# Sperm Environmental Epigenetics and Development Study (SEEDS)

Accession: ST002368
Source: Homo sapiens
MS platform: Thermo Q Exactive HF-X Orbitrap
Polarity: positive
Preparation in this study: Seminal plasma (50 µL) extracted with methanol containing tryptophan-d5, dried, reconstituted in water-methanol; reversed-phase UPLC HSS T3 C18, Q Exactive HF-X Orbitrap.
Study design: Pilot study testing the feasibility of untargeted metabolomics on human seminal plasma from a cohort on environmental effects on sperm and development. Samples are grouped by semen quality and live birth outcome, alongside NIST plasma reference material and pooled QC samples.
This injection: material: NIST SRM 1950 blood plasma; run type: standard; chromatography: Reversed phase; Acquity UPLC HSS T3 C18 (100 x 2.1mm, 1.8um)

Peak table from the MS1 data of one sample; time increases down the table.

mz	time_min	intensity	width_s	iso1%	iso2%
299.1829	12.50	3.3e6	5	-	-
277.1411	12.50	6.3e5	6	-	-
318.9572	12.50	2.7e5	130	-	-
127.1231	12.50	2.3e5	23	-	-
271.1879	12.53	1.3e6	8	-	-
277.0719	12.53	8.8e5	35	-	-
207.1356	12.55	6.8e5	12	-	-
126.9817	12.55	6.7e5	386	-	-
139.0426	12.55	2.7e5	26	-	-
414.2699	12.55	2.6e5	8	-	-
227.0061	12.55	2.1e5	23	-	-
295.2269	12.58	7.8e6	5	16	-
219.1381	12.58	2.7e6	6	-	-
369.1950	12.58	1.2e6	8	-	-
149.0091	12.58	8.1e5	43	-	-
113.0710	12.58	3.6e5	592	-	-
163.0280	12.58	3.1e5	228	-	-
179.1053	12.58	3.0e5	11	-	-
179.0229	12.58	2.5e5	34	-	-
237.1462	12.60	1.1e7	6	-	-
134.9966	12.60	7.7e6	62	-	-
309.2036	12.60	1.3e6	9	-	-
215.1644	12.60	1.2e6	5	-	-
127.1120	12.60	1.1e6	6	-	-
235.1305	12.60	8.8e5	6	-	-
248.9375	12.60	2.4e5	13	-	-
247.0589	12.60	2.4e5	28	-	-
142.9495	12.60	2.2e5	14	-	-
75.0806	12.60	1.9e5	9	-	-
132.9584	12.63	1.1e7	17	-	-
277.1798	12.63	1.0e7	5	-	-
317.1724	12.63	8.7e6	5	-	-
244.2636	12.63	6.1e6	5	13	-
176.1282	12.63	2.3e5	9	-	-
151.0016	12.63	2.2e5	11	-	-
128.1072	12.63	2.1e5	61	-	-
331.2479	12.66	2.6e6	9	-	-
151.0453	12.66	3.3e5	667	-	-
167.1058	12.66	2.8e5	11	-	-
163.0755	12.66	2.7e5	51	-	-
414.3005	12.68	2.4e6	5	-	-
307.1880	12.68	6.2e5	12	-	-
227.2006	12.71	1.1e6	9	-	-
72.0711	12.71	7.5e5	4	-	-
167.0704	12.73	1.1e7	6	-	-
253.1411	12.73	2.7e6	6	-	-
149.0599	12.73	2.5e6	4	-	-
311.0802	12.73	2.0e6	4	-	-
121.0286	12.73	1.4e6	4	-	-
255.1567	12.73	1.4e6	10	-	-
116.9842	12.73	1.3e6	22	-	-
143.1069	12.73	1.3e6	6	-	-
141.0027	12.73	2.4e5	49	-	-
317.1724	12.76	9.2e6	4	-	-
295.1905	12.76	8.8e6	4	-	-
193.1222	12.76	3.1e5	9	-	-
251.1253	12.76	3.0e5	24	-	-
178.0106	12.78	2.8e5	248	-	-
107.0493	12.78	2.3e5	14	-	-
258.9884	12.78	2.2e5	24	-	-
127.0504	12.78	2.2e5	45	-	-
161.0015	12.78	1.9e5	12	-	-
209.1538	12.81	2.0e6	7	-	-
183.0243	12.81	5.1e5	273	-	-
143.0685	12.81	2.3e5	15	-	-
211.1308	12.83	3.7e5	23	-	-
105.0398	12.83	2.8e5	31	-	-
113.0599	12.83	2.8e5	43	-	-
244.2637	12.85	4.6e6	6	15	-
166.9815	12.85	2.2e5	9	-	-
188.9793	12.85	2.0e5	29	-	-
116.9841	12.88	1.4e6	8	-	-
131.9798	12.88	2.0e5	15	-	-
267.1567	12.91	1.4e6	8	-	-
167.1064	12.91	2.3e5	8	-	-
192.9909	12.91	2.1e5	15	-	-
151.0732	12.91	2.0e5	11	-	-
209.1538	12.93	5.3e5	6	-	-
149.0158	12.96	8.6e5	35	-	-
158.0127	12.96	2.4e5	26	-	-
162.9501	12.96	2.1e5	11	-	-
153.0436	12.96	2.1e5	38	-	-
237.1823	12.96	2.0e5	9	-	-
122.9750	12.98	9.7e6	165	2	-
83.0604	12.98	7.3e6	185	-	-
261.1098	12.98	2.0e5	14	-	-
181.0385	13.01	1.2e7	232	-	-
177.0072	13.01	6.0e6	427	-	-
174.9757	13.01	1.3e6	362	-	-
279.1566	13.01	9.8e5	6	-	-
145.0495	13.01	2.6e5	28	-	-
142.9495	13.01	2.4e5	28	-	-
129.0304	13.04	8.0e6	9	-	-
253.1411	13.04	1.9e6	6	-	-
227.0062	13.04	2.2e5	12	-	-
181.1589	13.04	2.1e5	9	-	-
225.1462	13.06	1.1e6	6	-	-
283.1881	13.09	6.6e6	6	-	-
240.1652	13.09	5.2e6	11	-	-
111.1170	13.09	4.8e6	5	-	-
199.1695	13.09	4.4e6	5	-	-
251.1618	13.09	3.4e6	6	-	-
243.1957	13.09	2.6e6	6	-	-
217.1800	13.09	1.1e6	12	-	-
301.1324	13.09	9.7e5	9	-	-
211.1694	13.09	7.6e5	8	-	-
355.2456	13.09	3.7e5	14	-	-
229.1800	13.09	3.2e5	9	-	-
297.9283	13.09	2.1e5	12	-	-
275.1618	13.11	1.2e7	6	-	-
253.1800	13.11	3.4e6	6	-	-
197.1175	13.11	2.0e6	6	-	-
269.1723	13.11	4.8e5	14	-	-
127.1120	13.11	2.7e5	25	-	-
149.0233	13.14	4.8e6	6	-	-
163.0392	13.14	2.7e6	6	-	-
181.0496	13.14	2.1e6	6	-	-
207.1357	13.14	1.9e6	8	-	-
185.1538	13.14	7.4e5	14	-	-
305.1724	13.14	6.9e5	14	-	-
187.9713	13.14	4.6e5	244	-	-
187.9822	13.14	2.5e5	19	-	-
219.1745	13.17	1.6e6	5	-	-
111.0207	13.17	2.5e5	28	-	-
277.1773	13.19	8.9e5	9	-	-
195.1382	13.22	6.6e6	5	-	-
103.0068	13.22	4.0e6	366	-	-
135.0330	13.22	3.7e6	253	-	-
185.9742	13.22	1.3e6	301	-	-
164.9906	13.22	5.6e5	14	-	-
318.9573	13.22	3.4e5	41	-	-
351.2143	13.22	2.6e5	9	-	-
223.1698	13.22	2.4e5	6	-	-
91.0391	13.24	6.0e6	212	-	-
166.9808	13.24	3.7e5	199	-	-
173.0290	13.27	1.2e7	8	-	-
296.2196	13.27	5.4e6	6	-	-
228.1959	13.27	3.6e6	6	-	-
221.1513	13.27	1.1e6	9	-	-
267.1554	13.27	9.8e5	6	-	-
219.0541	13.27	5.1e5	305	-	-
131.0010	13.27	4.2e5	19	-	-
199.0579	13.27	2.2e5	12	-	-
131.9798	13.27	2.2e5	26	-	-
295.2268	13.30	3.5e6	5	-	-
149.0165	13.30	6.9e5	29	-	-
141.0910	13.30	4.2e5	11	-	-
167.1063	13.30	3.8e5	22	-	-
291.1928	13.30	2.2e5	8	-	-
251.1279	13.32	1.0e7	5	-	-
256.2271	13.32	3.5e6	6	-	-
278.2091	13.32	2.1e6	6	-	-
209.1538	13.32	2.0e6	5	-	-
223.1326	13.32	1.7e6	9	-	-
263.1616	13.32	4.8e5	14	-	-
265.1417	13.32	4.0e5	19	-	-
237.1098	13.32	2.7e5	33	-	-
164.9903	13.35	4.1e5	14	-	-
333.2035	13.35	3.8e5	15	-	-
107.0493	13.35	3.6e5	20	-	-
155.0316	13.35	3.0e5	94	-	-
311.2193	13.37	5.7e6	6	15	-
279.1930	13.37	6.0e5	20	-	-
197.1174	13.37	3.3e5	9	-	-
132.9584	13.40	1.1e7	9	-	-
109.1014	13.40	4.5e6	4	-	-
121.1013	13.40	3.6e6	4	-	-
107.0857	13.40	3.0e6	4	-	-
243.1357	13.40	1.9e6	6	-	-
105.0700	13.40	1.6e6	7	-	-
251.1981	13.40	1.5e6	6	-	-
93.0700	13.40	1.0e6	6	-	-
149.0157	13.40	7.5e5	12	-	-
227.2006	13.40	4.7e5	14	-	-
141.0909	13.40	3.7e5	9	-	-
113.0962	13.40	3.2e5	40	-	-
166.9893	13.40	3.0e5	12	-	-
203.9934	13.40	2.8e5	38	-	-
137.0964	13.42	3.6e5	67	-	-
100.9321	13.42	2.4e5	11	-	-
237.1462	13.45	8.2e6	6	-	-
269.1723	13.45	2.2e6	7	-	-
265.1772	13.45	8.4e5	18	-	-
274.0166	13.45	4.3e5	182	-	-
291.1567	13.45	4.3e5	12	-	-
236.0717	13.45	2.7e5	40	-	-
152.0708	13.45	2.4e5	14	-	-
124.0396	13.45	2.3e5	10	-	-
352.9842	13.45	2.3e5	14	-	-
317.1724	13.47	3.9e6	5	-	-
239.1276	13.47	1.5e6	7	-	-
168.0307	13.47	4.0e5	247	-	-
283.1879	13.47	3.3e5	11	-	-
158.0966	13.47	2.4e5	64	-	-
161.1326	13.50	2.6e6	6	-	-
258.2792	13.50	4.8e5	6	-	-
176.1283	13.50	2.1e5	10	-	-
347.1254	13.52	3.7e6	5	-	-
235.1667	13.52	5.6e5	25	-	-
183.1746	13.52	2.8e5	18	-	-
